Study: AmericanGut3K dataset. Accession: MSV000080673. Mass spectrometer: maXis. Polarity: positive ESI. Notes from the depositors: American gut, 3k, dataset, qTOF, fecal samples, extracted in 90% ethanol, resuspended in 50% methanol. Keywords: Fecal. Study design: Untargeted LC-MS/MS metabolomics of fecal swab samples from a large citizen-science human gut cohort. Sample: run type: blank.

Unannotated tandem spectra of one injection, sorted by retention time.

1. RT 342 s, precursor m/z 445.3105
m/z (Th)	abundance %
250.832	6.1
267.953	6.1
294.903	8.4
322.806	4.7
383.752	8.7
383.793	6.4
385.275	4.7
399.193	9.0
416.808	4.9
431.274	5.5
443.310	5.5
445.315	100.0

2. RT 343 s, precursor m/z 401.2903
m/z (Th)	abundance %
115.961	7.5
133.975	7.8
154.960	4.4
167.937	4.9
205.967	6.0
275.820	4.9
311.952	4.6
336.923	6.5
346.992	8.0
367.003	21.7
368.005	8.2
387.011	8.4
399.258	5.3
401.286	100.0

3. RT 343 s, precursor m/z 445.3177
m/z (Th)	abundance %
155.065	6.7
167.994	5.7
173.081	4.7
217.073	4.9
234.952	4.9
264.962	8.3
294.916	5.2
391.295	4.7
398.936	5.2
399.883	6.0
400.843	4.1
445.314	100.0

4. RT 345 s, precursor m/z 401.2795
m/z (Th)	abundance %
115.957	100.0
195.984	50.9
216.978	83.7
229.923	54.6
269.940	60.0
288.045	56.4
311.207	52.7
320.777	47.3
356.991	91.0
366.996	85.5
377.996	49.1
387.009	49.1
396.006	50.9
399.255	72.8

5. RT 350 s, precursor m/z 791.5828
m/z (Th)	abundance %
117.091	30.3
158.114	18.8
163.073	20.5
175.135	51.6
185.054	27.0
189.117	24.6
233.174	64.7
341.016	19.7
350.978	25.4
368.968	19.7
372.082	19.7
407.011	26.2
744.037	19.7
791.586	100.0

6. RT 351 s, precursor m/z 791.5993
m/z (Th)	abundance %
101.097	40.7
117.097	66.3
158.119	39.5
170.019	40.7
175.133	100.0
176.137	57.0
344.974	34.9
437.196	37.2
470.251	37.2
557.046	36.0
731.228	32.6
773.547	76.7
774.567	30.2
791.611	84.9

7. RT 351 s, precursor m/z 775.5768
m/z (Th)	abundance %
99.081	9.6
115.078	20.1
117.091	58.5
175.133	100.0
289.205	9.9
291.219	34.8
349.263	31.2
368.268	9.9
425.312	9.6
639.461	9.9
723.412	10.5
739.905	12.3
773.549	13.8
773.971	12.6

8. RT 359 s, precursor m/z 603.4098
m/z (Th)	abundance %
119.069	8.6
151.034	6.0
165.126	6.5
175.117	5.7
180.058	6.0
199.142	7.7
234.180	6.0
337.244	6.2
357.266	9.6
473.143	5.3
558.000	9.6
579.069	6.7
600.422	6.0
603.401	100.0

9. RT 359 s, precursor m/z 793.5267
m/z (Th)	abundance %
150.970	6.7
243.177	7.0
308.165	6.1
389.196	5.9
430.875	5.6
447.285	5.6
490.696	5.6
605.773	8.6
635.946	5.1
677.385	5.3
729.824	6.7
736.437	8.6
790.589	7.2
793.520	100.0

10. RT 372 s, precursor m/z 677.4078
m/z (Th)	abundance %
89.061	9.9
226.125	6.2
297.037	7.1
399.250	5.7
432.282	6.2
573.362	10.5
586.390	5.7
590.597	6.8
592.007	5.9
631.407	21.8
635.426	8.8
640.326	5.7
672.440	6.2
677.404	100.0

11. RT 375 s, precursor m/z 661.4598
m/z (Th)	abundance %
146.078	100.0
201.166	75.7
270.826	54.0
273.210	62.1
301.153	75.7
385.236	51.3
392.971	54.0
422.998	56.7
559.218	51.3
573.620	56.7
622.066	56.7
629.415	45.9
641.087	64.8
641.441	59.5

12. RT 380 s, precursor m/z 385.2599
m/z (Th)	abundance %
80.951	7.2
271.148	7.5
297.089	7.2
322.083	6.0
326.804	5.4
374.166	8.7
382.463	5.7
383.268	11.7
383.310	6.9
385.257	100.0

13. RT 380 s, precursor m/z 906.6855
m/z (Th)	abundance %
117.088	100.0
233.181	77.0
267.168	61.5
271.066	51.3
283.200	48.7
507.262	64.1
588.228	51.3
703.957	61.5
705.958	64.1
732.057	48.7
738.978	77.0
790.995	51.3
797.465	51.3
903.589	87.2

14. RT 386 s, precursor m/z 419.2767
m/z (Th)	abundance %
225.956	5.4
279.870	4.4
293.143	12.3
403.094	5.4
403.321	5.7
417.240	5.1
419.275	100.0

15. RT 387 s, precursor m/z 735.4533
m/z (Th)	abundance %
87.046	9.2
133.088	8.0
203.131	6.6
307.030	7.2
427.187	8.6
459.238	6.6
517.037	8.6
622.853	8.0
631.407	14.7
689.429	17.0
690.456	11.2
703.416	7.8
712.124	11.2
735.454	100.0

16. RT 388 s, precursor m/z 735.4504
m/z (Th)	abundance %
87.045	5.2
178.917	6.0
198.082	5.0
239.106	5.2
251.806	6.2
292.237	5.8
313.122	5.4
393.808	4.6
419.797	4.6
437.208	8.7
473.254	8.1
689.445	13.1
710.316	5.4
735.454	100.0

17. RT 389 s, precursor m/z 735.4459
m/z (Th)	abundance %
88.044	7.0
206.051	5.4
217.044	6.7
311.180	6.3
429.276	4.5
439.211	7.0
574.313	5.2
577.250	5.2
617.393	4.7
618.006	6.3
631.406	5.4
632.408	11.4
689.447	5.2
735.446	100.0

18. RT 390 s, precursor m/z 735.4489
m/z (Th)	abundance %
202.997	6.6
238.120	7.8
241.105	5.0
265.995	11.2
479.031	5.3
624.130	7.2
645.444	5.6
690.450	6.6
735.451	100.0

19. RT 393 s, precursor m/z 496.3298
m/z (Th)	abundance %
81.032	10.2
117.090	7.5
152.042	7.5
175.131	15.7
184.070	8.4
215.142	7.2
241.931	6.9
242.287	8.1
273.163	12.3
377.182	8.1
429.824	9.0
442.223	7.8
493.224	7.8
496.330	100.0

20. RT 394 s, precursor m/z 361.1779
m/z (Th)	abundance %
82.944	10.2
111.117	12.1
151.097	6.3
159.044	5.2
163.080	6.3
189.161	7.7
227.200	5.2
233.222	4.7
301.092	6.9
301.142	4.7
322.869	8.2
327.966	4.9
341.212	7.4
361.177	100.0

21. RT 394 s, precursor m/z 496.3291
m/z (Th)	abundance %
81.028	5.3
117.090	10.8
153.033	6.4
197.103	6.4
215.146	9.0
234.816	3.9
248.051	4.1
249.094	6.4
361.308	8.0
452.998	5.3
476.311	4.6
485.847	4.6
488.946	9.2
496.333	100.0

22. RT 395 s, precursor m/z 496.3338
m/z (Th)	abundance %
124.083	7.4
157.153	5.7
166.092	5.1
208.071	6.0
215.142	9.4
242.278	5.7
272.057	5.5
292.215	6.0
353.171	6.4
385.012	6.2
417.253	6.2
450.854	5.5
474.750	5.3
496.333	100.0

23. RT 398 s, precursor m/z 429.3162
m/z (Th)	abundance %
123.941	7.8
146.111	10.0
156.997	9.4
162.049	6.2
174.058	7.5
226.934	8.4
246.886	6.9
247.929	6.9
283.276	8.8
347.088	6.6
406.355	12.8
427.295	6.9
427.340	6.6
429.316	100.0

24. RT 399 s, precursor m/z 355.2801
m/z (Th)	abundance %
93.037	7.3
95.017	6.9
117.074	12.1
118.073	8.7
147.059	5.7
161.136	5.7
207.197	6.1
255.138	6.1
268.265	5.9
291.215	6.1
295.141	6.1
310.917	13.5
331.298	11.1
355.278	100.0

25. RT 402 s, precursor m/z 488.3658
m/z (Th)	abundance %
110.071	15.3
115.078	18.4
177.171	17.9
182.950	14.7
206.196	9.5
283.284	14.2
313.237	12.1
325.090	10.5
356.785	17.4
452.228	14.2
485.396	14.7
486.381	15.3
488.368	100.0

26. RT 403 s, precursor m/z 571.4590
m/z (Th)	abundance %
133.088	81.8
177.111	100.0
223.124	41.6
271.150	27.3
271.270	31.2
315.281	52.0
371.229	35.1
482.368	36.4
486.248	33.8
490.013	31.2
553.436	89.6
554.443	79.2
568.345	29.9
571.466	66.2

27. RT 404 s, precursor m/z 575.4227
m/z (Th)	abundance %
234.235	61.4
248.990	40.4
258.947	35.1
308.872	40.4
337.239	40.4
343.970	29.8
389.982	54.4
467.898	36.9
510.027	43.9
513.037	35.1
571.931	31.6
572.019	100.0
572.458	36.9
573.039	54.4

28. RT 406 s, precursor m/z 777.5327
m/z (Th)	abundance %
87.047	5.7
141.978	7.8
173.077	7.4
284.164	4.7
341.716	5.5
355.284	4.1
452.889	4.3
628.513	5.3
689.967	4.7
752.249	4.7
774.554	4.1
775.309	4.1
775.579	5.7
777.535	100.0

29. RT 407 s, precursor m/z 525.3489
m/z (Th)	abundance %
86.106	8.1
89.058	15.4
117.093	10.6
133.970	6.0
183.203	5.0
186.124	6.0
208.992	5.8
215.150	6.3
313.201	5.4
327.200	15.0
509.393	10.4
510.403	7.5
522.842	5.6
525.353	100.0

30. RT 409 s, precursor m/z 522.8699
m/z (Th)	abundance %
85.100	70.5
117.091	97.7
127.077	68.2
175.133	50.0
177.116	63.7
235.160	77.3
271.342	38.7
291.214	100.0
302.114	54.6
331.809	47.7
509.412	52.3
514.874	54.6

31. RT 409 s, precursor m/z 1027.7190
m/z (Th)	abundance %
117.091	7.8
182.897	10.7
262.121	7.2
448.926	7.2
456.110	7.2
706.990	7.8
761.923	9.1
889.100	14.4
928.042	6.9
983.575	11.3
986.071	6.9
1014.285	7.5
1021.561	6.6
1027.709	100.0

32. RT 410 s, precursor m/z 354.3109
m/z (Th)	abundance %
79.022	43.2
85.045	75.0
93.050	56.8
95.014	47.7
135.084	56.8
270.238	68.2
274.927	47.7
307.187	47.7
313.285	65.9
314.287	47.7
315.030	100.0
331.290	88.6
333.295	50.0
349.310	88.6

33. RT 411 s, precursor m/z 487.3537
m/z (Th)	abundance %
89.058	3.1
145.049	3.1
172.034	3.4
296.904	5.3
307.110	2.6
315.174	2.8
326.968	3.0
339.227	2.5
342.970	3.1
371.893	2.8
419.221	2.5
454.779	2.8
484.789	2.6
487.357	100.0

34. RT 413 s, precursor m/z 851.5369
m/z (Th)	abundance %
87.043	8.7
173.098	6.3
261.150	9.2
408.790	9.2
477.283	8.0
586.361	9.4
602.473	9.2
805.522	24.1
806.520	6.3
807.557	7.7
847.579	11.3
849.554	8.7
850.029	6.7
851.538	100.0

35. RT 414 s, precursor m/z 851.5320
m/z (Th)	abundance %
87.044	4.2
101.098	5.5
183.115	7.9
203.118	6.4
243.002	4.2
284.133	5.3
313.272	4.9
468.259	8.8
747.479	14.3
805.535	14.8
806.531	15.0
847.565	7.5
848.587	6.2
851.530	100.0

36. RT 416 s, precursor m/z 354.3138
m/z (Th)	abundance %
83.085	13.0
95.018	12.5
97.031	10.5
99.063	20.9
113.026	10.9
117.076	11.7
131.093	15.5
147.081	9.6
147.100	10.9
149.100	14.6
327.323	12.5
331.300	100.0
332.303	28.4
352.315	10.0

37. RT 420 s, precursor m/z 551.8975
m/z (Th)	abundance %
93.035	38.2
99.081	31.6
115.073	31.6
117.092	100.0
175.130	31.6
186.120	39.5
241.142	35.5
273.182	48.7
291.716	43.4
349.259	54.0
429.257	26.3
547.356	26.3
548.062	26.3
549.193	27.6

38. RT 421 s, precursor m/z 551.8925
m/z (Th)	abundance %
81.033	100.0
99.040	88.6
137.109	80.0
175.132	100.0
204.154	94.3
215.146	65.7
224.064	71.4
234.156	85.8
244.163	68.6
255.166	74.3
291.211	74.3
299.303	74.3
302.208	82.9
409.312	82.9

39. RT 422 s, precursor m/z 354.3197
m/z (Th)	abundance %
75.026	25.4
95.013	39.2
99.063	20.0
117.073	28.5
137.135	24.6
153.105	22.3
293.287	18.5
313.289	40.8
314.294	33.8
331.298	100.0
339.331	16.9
349.325	20.0
352.196	21.5
354.323	47.7

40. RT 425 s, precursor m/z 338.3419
m/z (Th)	abundance %
85.107	47.3
112.132	52.7
127.037	43.6
149.137	58.2
159.081	52.7
179.095	65.5
195.126	70.9
198.186	78.2
226.214	100.0
296.290	49.1
296.980	52.7
301.063	60.0
321.308	69.1
322.322	47.3

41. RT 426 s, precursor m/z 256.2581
m/z (Th)	abundance %
88.076	100.0
95.088	42.9
143.084	48.2
200.197	48.2
239.148	44.6

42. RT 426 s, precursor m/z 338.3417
m/z (Th)	abundance %
97.102	10.4
100.075	8.6
111.081	8.1
114.090	6.6
128.143	7.9
142.123	7.9
207.207	7.1
240.225	6.6
249.152	6.9
270.730	12.2
282.272	6.4
304.299	6.9
321.320	10.4
338.347	100.0

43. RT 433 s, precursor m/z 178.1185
m/z (Th)	abundance %
119.048	16.2
172.989	6.5
178.122	100.0

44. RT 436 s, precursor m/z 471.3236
m/z (Th)	abundance %
123.120	7.0
142.946	4.3
175.141	4.3
229.119	5.1
235.973	5.9
293.210	3.7
301.276	7.0
307.128	3.7
348.183	4.1
353.265	4.9
369.302	5.9
429.277	4.1
439.361	3.3
471.330	100.0

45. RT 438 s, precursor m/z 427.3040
m/z (Th)	abundance %
97.100	4.8
137.096	6.4
139.072	5.0
147.067	7.3
243.286	3.6
285.279	5.2
324.327	3.9
371.157	2.8
373.232	2.8
375.235	3.0
384.368	3.0
412.302	4.3
425.353	3.4
427.301	100.0

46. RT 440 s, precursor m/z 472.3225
m/z (Th)	abundance %
87.048	41.2
114.959	45.1
215.124	66.7
243.092	43.1
271.132	62.7
275.903	52.9
301.255	37.2
308.116	33.3
315.239	74.5
346.133	47.0
359.096	39.2
361.194	41.2
419.240	43.1
472.327	100.0

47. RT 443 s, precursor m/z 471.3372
m/z (Th)	abundance %
177.032	62.2
212.945	84.5
213.001	51.1
278.903	100.0
284.807	37.8
287.889	44.4
373.928	62.2
409.096	53.3
424.345	46.7
427.779	44.4
465.201	73.4

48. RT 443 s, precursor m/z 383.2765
m/z (Th)	abundance %
155.974	4.1
163.152	5.6
230.147	4.3
244.747	3.9
264.858	3.7
337.267	7.1
381.260	6.2
381.300	3.7
381.335	10.1
383.275	100.0

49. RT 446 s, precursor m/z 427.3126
m/z (Th)	abundance %
300.828	59.4
315.110	75.0
337.883	93.7
385.174	100.0
402.749	62.5
408.382	65.6
425.306	53.1

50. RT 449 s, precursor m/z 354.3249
m/z (Th)	abundance %
75.026	8.6
95.015	9.2
96.019	8.6
101.075	9.2
113.078	13.2
116.061	9.5
117.068	9.2
289.252	9.7
310.315	10.0
313.292	37.3
328.963	10.0
331.302	100.0
332.307	11.6
338.341	21.4

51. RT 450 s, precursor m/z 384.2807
m/z (Th)	abundance %
88.065	35.1
253.212	16.5
277.251	39.2
341.185	21.7
346.733	19.6
382.344	70.1
384.275	100.0

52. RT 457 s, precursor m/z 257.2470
m/z (Th)	abundance %
81.067	9.6
83.052	9.9
95.087	16.2
111.082	9.9
117.089	14.7
143.111	11.4
155.097	9.9
167.144	8.1
187.180	11.7
200.941	7.5
211.918	9.0
228.885	7.2
240.151	9.3
257.250	100.0

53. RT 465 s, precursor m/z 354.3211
m/z (Th)	abundance %
91.022	9.3
96.017	8.0
147.084	10.2
153.141	8.5
156.995	10.7
296.290	17.9
303.271	9.3
313.289	17.3
314.281	7.7
331.302	100.0
332.308	9.3
338.343	9.9
349.316	16.8
354.320	45.0

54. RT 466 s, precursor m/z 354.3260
m/z (Th)	abundance %
77.008	15.0
85.103	12.2
95.016	11.3
121.071	8.8
138.978	9.9
262.293	12.2
295.286	10.1
297.240	9.4
310.305	10.6
313.251	10.8
313.290	10.6
331.304	100.0
332.311	22.6
349.311	13.4

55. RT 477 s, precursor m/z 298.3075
m/z (Th)	abundance %
99.115	7.2
113.058	9.6
128.030	9.6
167.026	6.0
185.029	11.4
251.899	6.3
258.253	7.5
281.228	9.6
298.311	100.0

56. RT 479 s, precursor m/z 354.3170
m/z (Th)	abundance %
75.028	9.6
77.006	16.5
93.039	9.0
147.081	15.4
168.177	9.0
210.133	9.0
312.866	10.4
313.291	27.2
331.259	8.7
331.302	100.0
331.904	10.7
332.304	37.1
333.308	10.1
349.308	24.9

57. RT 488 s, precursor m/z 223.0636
m/z (Th)	abundance %
135.044	13.6
137.971	21.5
149.129	11.3
156.979	15.8
172.122	26.0
175.977	26.6
177.956	24.3
190.996	11.9
191.998	20.9
194.119	11.3
207.078	12.4
210.014	14.1
216.936	14.7
223.061	100.0

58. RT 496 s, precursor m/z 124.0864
m/z (Th)	abundance %
123.041	4.8
123.113	6.6
124.036	11.8
124.087	100.0

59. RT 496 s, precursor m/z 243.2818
m/z (Th)	abundance %
85.102	46.4
99.115	11.0
183.085	15.3
192.910	11.5
226.035	11.5
243.285	100.0

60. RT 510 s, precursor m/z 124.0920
m/z (Th)	abundance %
124.033	5.8
124.087	100.0

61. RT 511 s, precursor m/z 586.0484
m/z (Th)	abundance %
164.961	8.3
222.216	9.7
227.961	10.9
243.941	9.7
245.032	7.3
274.936	9.7
288.927	10.7
413.975	11.1
455.981	17.8
469.652	8.1
475.993	11.1
558.015	95.8
559.017	8.1
586.048	100.0

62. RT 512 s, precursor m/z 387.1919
m/z (Th)	abundance %
118.033	38.1
133.026	34.9
136.116	39.7
143.110	39.7
149.022	42.9
171.897	54.0
225.056	46.0
255.226	50.8
319.866	36.5
327.255	31.8
341.195	100.0
362.242	41.3
385.252	88.9
385.345	54.0

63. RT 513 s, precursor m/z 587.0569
m/z (Th)	abundance %
175.131	7.9
224.168	9.8
227.925	11.2
243.946	17.4
245.939	18.6
246.919	14.2
249.948	8.4
267.942	8.6
329.950	14.2
426.318	8.1
455.990	13.0
558.017	100.0
559.009	14.9
587.050	20.9

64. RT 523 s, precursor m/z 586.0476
m/z (Th)	abundance %
133.073	6.1
140.070	6.1
167.111	6.1
200.964	8.0
243.942	8.8
244.932	7.3
265.941	6.1
393.974	8.9
455.993	7.8
475.990	8.8
493.998	7.0
557.952	8.3
558.020	50.5
586.046	100.0

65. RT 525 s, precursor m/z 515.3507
m/z (Th)	abundance %
125.089	8.9
175.130	9.2
191.177	9.9
280.942	8.9
283.260	8.6
319.336	8.6
333.154	6.2
335.177	5.6
382.003	15.1
490.739	10.9
500.175	7.2
507.934	6.6
512.504	5.9
515.355	100.0

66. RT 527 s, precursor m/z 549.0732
m/z (Th)	abundance %
101.095	11.5
115.075	25.1
117.091	100.0
118.097	11.0
146.115	21.3
166.130	8.5
175.134	73.9
233.169	23.3
291.217	23.1
349.274	10.3
349.960	11.5
356.374	25.1
407.796	8.8
547.329	18.5

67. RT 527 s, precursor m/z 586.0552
m/z (Th)	abundance %
131.109	5.1
182.969	4.7
242.967	4.8
245.939	7.0
246.913	5.0
263.829	5.1
287.685	5.4
431.980	6.5
455.991	6.8
475.987	9.5
558.016	40.8
559.019	14.3
583.408	5.1
586.049	100.0

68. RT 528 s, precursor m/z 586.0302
m/z (Th)	abundance %
117.092	12.0
156.091	14.6
163.074	11.7
244.918	11.7
285.952	28.2
290.920	11.4
351.961	12.3
393.973	24.3
413.975	25.3
455.987	38.6
475.992	20.1
558.015	100.0
559.017	16.9
583.448	16.9

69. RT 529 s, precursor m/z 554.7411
m/z (Th)	abundance %
81.031	11.7
117.092	100.0
118.097	15.2
146.109	16.3
157.106	8.6
175.133	46.1
186.123	28.4
204.147	11.7
233.179	26.6
244.167	18.9
291.215	9.9
321.240	7.5
331.205	10.6
551.631	9.2

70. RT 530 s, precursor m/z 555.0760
m/z (Th)	abundance %
89.058	12.1
99.079	14.7
115.075	11.7
117.090	100.0
135.102	10.6
157.105	14.7
175.132	67.4
186.123	53.4
215.144	11.9
221.150	8.7
233.175	55.7
244.163	11.2
291.221	16.3
553.360	8.9

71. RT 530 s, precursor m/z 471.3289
m/z (Th)	abundance %
117.067	7.9
137.135	9.6
195.178	5.5
238.999	5.2
249.202	8.5
275.277	4.6
307.110	8.5
362.204	5.5
386.973	6.3
391.725	7.1
419.229	5.2
452.407	10.7
468.413	11.5
471.328	100.0

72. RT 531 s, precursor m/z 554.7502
m/z (Th)	abundance %
81.031	39.3
87.045	15.8
117.091	100.0
146.115	12.8
175.133	61.8
186.125	27.5
215.144	45.8
233.178	14.5
234.178	12.8
244.171	14.3
255.158	15.4
273.182	26.2
349.256	11.3
418.798	13.5

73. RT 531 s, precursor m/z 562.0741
m/z (Th)	abundance %
84.046	20.7
115.073	10.6
117.091	43.7
157.098	12.4
160.110	12.4
215.146	10.9
273.184	31.3
282.278	48.6
283.283	14.9
310.309	32.2
389.244	20.1
515.309	16.7
559.386	100.0
560.382	21.8

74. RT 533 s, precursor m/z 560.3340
m/z (Th)	abundance %
81.034	43.5
84.046	100.0
87.046	30.5
108.084	30.5
117.090	90.7
175.142	30.5
186.125	84.2
215.146	68.5
244.148	33.3
245.171	29.6
293.181	29.6
496.837	38.0
549.400	30.5
557.404	40.7

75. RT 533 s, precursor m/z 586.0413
m/z (Th)	abundance %
243.939	14.9
245.936	13.5
246.922	22.8
270.938	13.2
290.934	14.9
309.946	17.2
332.932	9.9
413.975	10.7
455.991	19.4
475.993	10.1
557.917	12.4
558.023	85.4
559.004	14.9
586.048	100.0

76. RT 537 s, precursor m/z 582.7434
m/z (Th)	abundance %
99.993	13.5
117.088	19.4
281.219	14.5
282.276	14.5
309.943	15.5
309.969	12.3
313.043	12.9
393.966	19.4
447.286	12.6
475.998	12.6
535.522	15.8
538.078	12.6
558.017	100.0
563.540	11.9

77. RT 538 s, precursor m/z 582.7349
m/z (Th)	abundance %
81.033	14.7
117.090	35.2
168.972	14.3
175.137	22.5
186.962	20.5
191.961	17.7
267.196	22.9
269.938	18.1
281.264	13.6
282.279	23.2
302.201	21.8
419.124	15.0
475.986	17.4
558.017	100.0

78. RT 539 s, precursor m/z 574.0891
m/z (Th)	abundance %
99.080	17.5
117.092	38.7
118.100	11.8
157.119	17.2
175.131	35.0
186.120	15.1
204.186	11.2
215.144	16.0
233.170	40.2
273.201	19.3
329.259	11.8
331.227	14.2
349.262	11.2
572.030	100.0

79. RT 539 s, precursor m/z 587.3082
m/z (Th)	abundance %
159.135	10.5
208.962	11.1
233.173	10.3
241.943	12.2
244.928	10.5
248.981	10.1
267.938	11.4
287.949	14.6
456.986	15.2
476.000	13.1
531.237	10.9
558.015	100.0
560.016	9.9
587.314	12.0

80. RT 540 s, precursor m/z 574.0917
m/z (Th)	abundance %
81.032	44.0
87.044	18.6
99.079	17.7
117.090	100.0
146.112	13.9
175.135	61.3
186.122	62.6
215.147	28.9
273.186	15.0
313.204	22.0
349.254	18.4
490.007	12.8
572.022	26.1
572.422	11.7

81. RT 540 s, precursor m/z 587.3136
m/z (Th)	abundance %
204.975	10.9
227.959	9.4
243.941	10.4
247.931	10.6
267.939	7.5
393.967	7.1
413.983	7.3
455.987	18.2
475.987	14.2
558.018	100.0
559.014	14.8
584.438	11.5
585.060	6.9
587.309	7.3

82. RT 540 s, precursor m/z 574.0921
m/z (Th)	abundance %
81.032	18.3
99.080	9.5
117.091	100.0
146.114	9.7
175.132	63.8
186.124	17.6
215.148	24.9
233.174	42.5
244.164	19.6
273.185	10.8
291.213	9.4
407.308	9.2
447.292	10.5
572.032	38.5

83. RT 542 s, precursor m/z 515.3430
m/z (Th)	abundance %
199.204	70.6
254.226	82.3
274.261	55.9
276.277	73.5
311.847	53.0
417.156	58.8
449.269	79.4
468.407	55.9
471.321	55.9
499.277	70.6
503.115	70.6
512.490	100.0
513.017	70.6
513.350	91.2

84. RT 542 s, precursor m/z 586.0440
m/z (Th)	abundance %
81.031	7.1
117.091	15.7
157.121	7.5
165.940	6.6
175.131	13.8
186.128	12.5
245.938	7.8
309.958	8.9
349.962	10.4
413.983	7.5
455.989	7.6
475.990	8.4
558.016	80.1
586.047	100.0

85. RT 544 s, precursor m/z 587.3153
m/z (Th)	abundance %
117.091	22.3
175.134	28.7
203.125	12.2
233.179	11.6
286.868	12.2
289.145	12.5
311.940	15.9
393.966	14.4
419.123	18.0
475.195	43.1
476.000	24.8
531.245	27.2
558.013	100.0
583.395	16.5

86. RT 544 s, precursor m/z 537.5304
m/z (Th)	abundance %
87.043	24.9
91.058	10.0
147.073	8.6
185.142	9.7
253.047	13.8
282.278	100.0
283.280	11.2
299.051	9.5
299.307	8.6
311.286	11.6
356.070	16.4
371.095	8.8
477.254	9.5
537.533	33.0

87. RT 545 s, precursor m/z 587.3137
m/z (Th)	abundance %
117.091	22.4
156.101	9.7
201.125	10.8
204.975	8.0
243.946	9.1
248.911	8.9
373.306	7.2
389.268	7.2
393.969	7.8
455.990	10.3
475.992	13.9
526.351	7.2
531.254	9.1
558.015	100.0

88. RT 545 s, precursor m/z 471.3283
m/z (Th)	abundance %
82.076	6.7
85.051	9.6
117.093	6.4
205.152	7.2
292.112	9.9
325.055	5.9
361.174	6.4
415.202	5.6
422.327	8.0
425.240	15.6
451.381	5.6
469.310	7.5
469.354	8.9
471.332	100.0

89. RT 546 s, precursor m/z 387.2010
m/z (Th)	abundance %
84.957	6.6
149.020	5.3
168.054	4.9
188.905	5.5
248.223	6.0
301.804	5.1
339.341	6.4
341.197	7.1
371.215	7.5
385.211	6.6
385.252	23.0
385.346	6.0
385.447	4.9
387.198	100.0

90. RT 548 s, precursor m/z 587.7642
m/z (Th)	abundance %
87.044	9.9
117.089	22.9
146.112	12.1
175.136	17.7
233.178	11.0
245.937	16.4
349.968	9.4
393.968	11.0
411.981	13.2
455.995	8.6
475.989	16.9
558.015	85.2
559.016	12.8
586.048	100.0

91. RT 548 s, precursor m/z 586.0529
m/z (Th)	abundance %
108.085	11.7
117.089	18.7
118.098	16.1
146.116	14.2
175.134	51.4
186.125	16.3
204.147	11.3
233.177	19.3
455.987	11.9
476.001	11.3
558.015	90.7
582.872	11.3
583.387	10.4
586.046	100.0
